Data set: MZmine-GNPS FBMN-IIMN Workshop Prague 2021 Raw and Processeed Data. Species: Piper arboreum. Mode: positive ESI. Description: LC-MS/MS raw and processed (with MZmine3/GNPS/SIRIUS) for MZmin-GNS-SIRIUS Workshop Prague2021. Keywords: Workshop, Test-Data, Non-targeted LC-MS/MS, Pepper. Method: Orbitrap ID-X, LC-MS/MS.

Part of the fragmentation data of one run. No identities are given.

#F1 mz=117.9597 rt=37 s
58.065/100;
59.073/66;
76.933/10;
94.943/5;
59.930/5

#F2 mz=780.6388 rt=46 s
208.972/100;
122.924/17;
206.886/13;
210.971/8;
438.847/7;
231.939/6;
212.843/6;
214.840/6;
164.014/6;
192.997/6;
147.082/5

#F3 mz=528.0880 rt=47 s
366.108/100;
365.105/48;
211.917/18;
331.959/13;
237.932/8;
245.994/6;
203.052/4;
229.928/4;
204.086/3;
127.040/3;
348.099/3;
215.974/2;
100.854/2;
253.728/2;
185.044/2

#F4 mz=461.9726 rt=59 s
137.059/100;
166.072/13;
154.086/12;
91.054/4;
167.076/3;
119.049/3

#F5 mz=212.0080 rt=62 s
56.965/100;
111.002/67;
101.997/52;
98.013/34;
89.007/25;
120.008/21;
68.997/18;
92.992/11;
59.049/10;
170.915/9;
143.002/8;
134.005/7;
113.964/7;
115.007/7;
84.960/6;
55.935/6;
125.000/6;
188.926/5;
144.981/5;
87.007/5;
158.997/5;
80.002/4

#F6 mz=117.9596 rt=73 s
58.065/100;
59.073/66;
76.933/7;
59.930/4;
94.943/3

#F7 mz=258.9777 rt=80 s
100.022/100;
146.028/47;
55.935/28;
207.877/16;
90.948/15;
130.980/13;
167.975/10;
156.958/8;
74.006/7;
151.981/6;
72.937/5;
225.886/5;
158.998/5;
107.950/4

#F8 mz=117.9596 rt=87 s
58.065/100;
59.073/68;
76.933/9;
59.930/4;
94.943/4

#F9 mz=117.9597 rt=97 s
58.065/100;
59.073/67;
76.933/10;
94.943/5;
59.930/4

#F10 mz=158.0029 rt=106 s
78.997/100;
97.008/74;
106.992/24;
70.942/9;
75.936/9;
53.939/9;
60.987/9;
74.938/8;
125.003/7;
93.946/7;
116.966/5;
88.953/5;
92.948/4;
72.937/3;
143.073/3;
70.065/3;
58.065/3;
54.947/2;
73.029/2;
111.968/2;
57.070/2;
129.986/2

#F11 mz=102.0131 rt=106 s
56.964/100;
79.017/4;
78.997/4;
60.957/4;
97.007/3

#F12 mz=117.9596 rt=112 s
58.065/100;
59.073/67;
76.933/9;
94.944/5;
59.930/4

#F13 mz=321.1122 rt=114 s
149.060/100;
161.060/87;
131.050/44;
135.045/35;
173.061/22;
233.098/8;
263.107/7;
185.060/6;
103.055/4;
250.818/4;
215.957/3;
261.092/3

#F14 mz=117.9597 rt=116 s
58.065/100;
59.073/68;
76.933/9;
94.944/5;
59.930/4

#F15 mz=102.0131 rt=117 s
56.964/100;
97.007/4;
88.023/4;
60.957/4;
78.997/2

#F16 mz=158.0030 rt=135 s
78.997/100;
97.007/85;
106.992/26;
75.935/12;
74.937/10;
60.986/9;
93.946/8;
70.941/8;
125.002/8;
53.939/7;
70.065/6;
116.966/5;
58.065/4;
88.952/4;
92.948/4;
98.955/3;
55.934/2;
111.968/2;
129.985/2

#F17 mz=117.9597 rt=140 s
58.065/100;
59.073/67;
76.933/8;
94.944/5;
59.930/4

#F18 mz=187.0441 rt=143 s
55.934/100;
90.947/51;
72.937/33;
113.963/23;
118.942/8;
128.950/8;
73.945/7;
56.942/6;
88.021/6;
107.950/5;
118.967/5;
100.956/4;
96.961/4;
135.945/4;
71.929/3;
105.934/3;
74.952/3;
108.958/3;
114.971/3;
89.939/3;
136.953/2;
119.975/2

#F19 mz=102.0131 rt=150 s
56.965/100;
79.017/4;
78.997/2

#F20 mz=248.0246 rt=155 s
130.066/100;
203.004/58;
55.934/24;
84.960/21;
216.984/17;
156.069/16;
201.996/15;
131.073/11;
158.084/9;
179.904/6;
184.825/4;
72.937/4;
56.965/4

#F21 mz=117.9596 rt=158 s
58.065/100;
59.073/67;
76.933/4;
94.943/3;
59.930/2

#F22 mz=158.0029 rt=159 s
78.997/100;
97.007/74;
106.992/24;
75.935/9;
60.986/9;
93.946/8;
74.937/8;
125.002/7;
53.939/5;
70.942/5;
92.948/4;
73.028/4;
58.065/4;
143.072/3;
57.070/2;
116.966/2;
70.065/2

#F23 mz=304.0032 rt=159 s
147.044/100;
208.883/27;
119.049/23;
130.962/23;
172.973/10;
157.965/9;
180.888/9;
226.894/8;
190.872/7;
191.987/7;
144.958/6;
91.054/6;
114.968/4;
153.979/4;
157.063/3;
63.093/3

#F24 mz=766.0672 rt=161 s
147.045/100;
272.987/18;
285.995/17;
259.978/17;
275.974/10;
260.987/9;
119.050/8;
245.999/6;
219.984/6;
277.990/5;
218.975/5;
278.997/4;
157.966/4;
305.973/3;
191.987/3;
91.054/3;
144.959/3;
189.957/2;
233.960/2

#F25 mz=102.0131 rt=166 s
56.965/100;
79.018/4

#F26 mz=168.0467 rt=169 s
116.966/100;
98.955/48;
84.959/39;
130.982/39;
80.945/24;
67.935/12;
110.071/12;
139.982/12;
102.970/9;
112.971/9;
56.965/9;
85.963/6;
85.945/5;
126.972/5;
144.959/3;
144.998/3

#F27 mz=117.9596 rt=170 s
58.065/100;
59.073/68;
76.933/8;
94.943/4;
59.930/4

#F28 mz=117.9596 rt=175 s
58.065/100;
59.073/67;
76.933/7;
94.943/3;
59.930/3

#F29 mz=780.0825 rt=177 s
147.044/100;
272.985/22;
259.976/19;
275.971/14;
260.985/14;
191.986/13;
285.993/12;
219.982/12;
119.049/10;
245.998/8;
218.974/7;
407.008/7;
173.961/6;
274.964/6;
233.998/5;
144.958/5;
290.996/5;
233.962/5;
261.992/5;
365.008/5;
202.978/4;
392.991/4

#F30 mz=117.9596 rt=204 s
58.065/100;
59.073/66;
76.933/7;
59.930/4;
94.943/3

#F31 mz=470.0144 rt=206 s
147.044/100;
207.065/48;
119.049/17;
175.038/13;
219.981/9;
448.391/5;
144.163/5;
94.860/4;
150.011/4

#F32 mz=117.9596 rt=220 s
58.065/100;
59.073/68;
76.933/6;
94.943/3;
59.930/3

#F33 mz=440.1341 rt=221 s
177.055/100;
278.139/24;
270.077/21;
145.028/12;
102.091/11;
272.092/6;
264.145/3;
84.081/3;
85.028/2;
313.035/2

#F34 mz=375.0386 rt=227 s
84.960/100;
222.993/88;
241.003/73;
102.971/31;
227.024/18;
209.013/17;
179.002/17;
120.981/11;
197.013/11;
151.095/9;
221.013/9;
223.117/9;
150.091/9;
123.045/9;
237.009/8;
205.107/7;
194.997/7;
213.073/6;
213.008/6;
222.113/5;
176.080/5;
160.990/4

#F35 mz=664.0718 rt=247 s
423.987/100;
424.995/70;
477.997/56;
508.008/55;
453.997/53;
450.003/44;
438.004/31;
467.006/28;
485.015/28;
526.018/27;
468.013/17;
431.991/17;
407.994/16;
443.007/16;
439.011/16;
382.986/13;
410.009/13;
503.030/13;
396.999/12;
383.994/12;
461.016/12;
422.006/11

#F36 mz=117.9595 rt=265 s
58.065/100;
59.073/63;
76.933/9;
59.930/4;
94.943/4;
95.049/2

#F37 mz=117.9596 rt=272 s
58.065/100;
59.073/68;
76.933/9;
94.943/5;
59.930/4;
95.049/3

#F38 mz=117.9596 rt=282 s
58.065/100;
59.073/64;
76.933/9;
94.943/5;
59.930/3

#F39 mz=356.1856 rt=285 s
279.102/100;
248.084/40;
296.105/30;
280.110/30;
264.079/28;
311.128/24;
251.107/21;
236.084/13;
265.086/10;
247.076/9;
281.081/7;
287.056/6;
313.144/5;
356.186/5;
219.081/4;
237.092/4;
281.118/4;
241.987/4;
249.091/4;
191.086/3;
262.099/2;
298.120/2

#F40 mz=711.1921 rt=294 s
147.046/100;
391.088/18;
379.087/18;
337.075/16;
409.099/11;
307.064/7;
325.076/7;
349.076/6;
525.121/5;
355.085/4;
367.084/4;
119.049/4;
361.075/4;
313.078/4;
501.130/4;
148.162/3;
238.135/3;
450.061/3;
167.997/3;
130.955/3

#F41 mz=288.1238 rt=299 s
135.081/100;
137.024/50;
105.070/12;
79.054/2

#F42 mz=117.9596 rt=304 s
58.065/100;
59.073/69;
76.933/7;
94.943/4;
59.930/4

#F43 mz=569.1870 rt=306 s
107.049/100;
353.104/19;
289.074/17;
419.116/16;
383.115/14;
313.073/14;
259.061/13;
395.115/13;
301.072/11;
277.072/11;
365.104/11;
271.062/11;
377.105/11;
205.049/10;
247.062/10;
235.061/9;
217.049/9;
285.076/8;
449.122/7;
431.118/7;
331.083/6;
343.083/5

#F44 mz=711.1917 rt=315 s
147.047/100;
177.059/25;
337.079/19;
391.090/16;
379.089/15;
325.077/13;
409.097/11;
361.080/7;
349.074/6;
295.064/6;
279.322/5;
102.922/4

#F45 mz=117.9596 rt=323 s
58.065/100;
59.073/67;
76.933/9;
94.943/4;
59.930/4

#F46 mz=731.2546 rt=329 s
391.087/100;
121.103/94;
93.071/93;
337.075/54;
149.098/44;
379.086/42;
325.075/36;
307.065/33;
361.077/29;
527.178/27;
409.098/26;
107.087/22;
349.077/20;
575.199/14;
373.074/14;
91.055/13;
295.065/12;
131.087/11;
557.184/10;
593.212/10;
503.174/10;
367.086/10

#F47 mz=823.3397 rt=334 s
494.191/100;
476.181/27;
496.207/18;
299.102/18;
464.181/9;
418.176/9;
422.170/8;
450.202/8;
444.155/7;
287.103/6;
216.138/5;
138.091/5;
140.106/5;
478.197/4;
122.096/4;
442.195/4;
462.166/4;
446.171/3;
136.075/3;
436.185/3;
267.075/2

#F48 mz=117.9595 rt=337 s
58.065/100;
59.073/65;
76.933/9;
94.943/5;
59.930/3

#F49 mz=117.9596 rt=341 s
58.065/100;
59.073/65;
76.933/9;
94.943/4;
59.930/3;
95.049/2

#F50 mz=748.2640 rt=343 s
191.073/100;
181.052/75;
167.072/31;
149.062/28;
209.084/27;
177.057/23;
223.046/19;
181.088/17;
121.066/10;
163.078/9;
267.105/9;
153.093/9;
235.100/8;
385.135/8;
131.051/7;
325.112/7;
161.062/7;
233.084/7;
125.061/6;
219.104/6;
263.095/6;
187.077/6

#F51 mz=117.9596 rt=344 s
58.065/100;
59.073/64;
76.933/7;
94.944/4;
59.930/3

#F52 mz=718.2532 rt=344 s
191.073/100;
181.052/45;
151.041/22;
167.073/21;
137.062/16;
131.051/10;
193.035/9;
163.077/9;
209.083/9;
267.104/8;
177.055/8;
149.061/7;
223.045/7;
173.063/6;
181.088/6;
297.117/6;
191.053/5;
203.072/5;
125.062/4;
355.120/4;
325.112/4;
121.066/4

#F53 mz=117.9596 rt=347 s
58.065/100;
59.073/68;
76.933/8;
59.930/4;
94.943/4

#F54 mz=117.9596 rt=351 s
58.065/100;
59.073/65;
76.933/9;
94.943/4;
59.930/4

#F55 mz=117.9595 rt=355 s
58.065/100;
59.073/65;
76.933/8;
94.943/4;
59.930/4

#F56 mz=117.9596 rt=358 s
58.065/100;
59.073/68;
76.933/7;
94.943/4;
59.930/3

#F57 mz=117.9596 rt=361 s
58.065/100;
59.073/64;
76.933/6;
94.943/4;
59.930/3

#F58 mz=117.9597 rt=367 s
58.065/100;
59.073/65;
76.933/7;
94.943/3;
59.930/3

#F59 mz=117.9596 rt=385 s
58.065/100;
59.073/65;
76.933/5;
94.943/3;
59.930/2

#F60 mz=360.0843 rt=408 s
192.039/100;
215.031/72;
329.087/26;
216.039/22;
190.047/13;
177.016/11;
314.064/9;
175.036/7;
217.047/7;
247.058/6;
177.040/5;
134.021/5;
125.911/4;
329.048/4
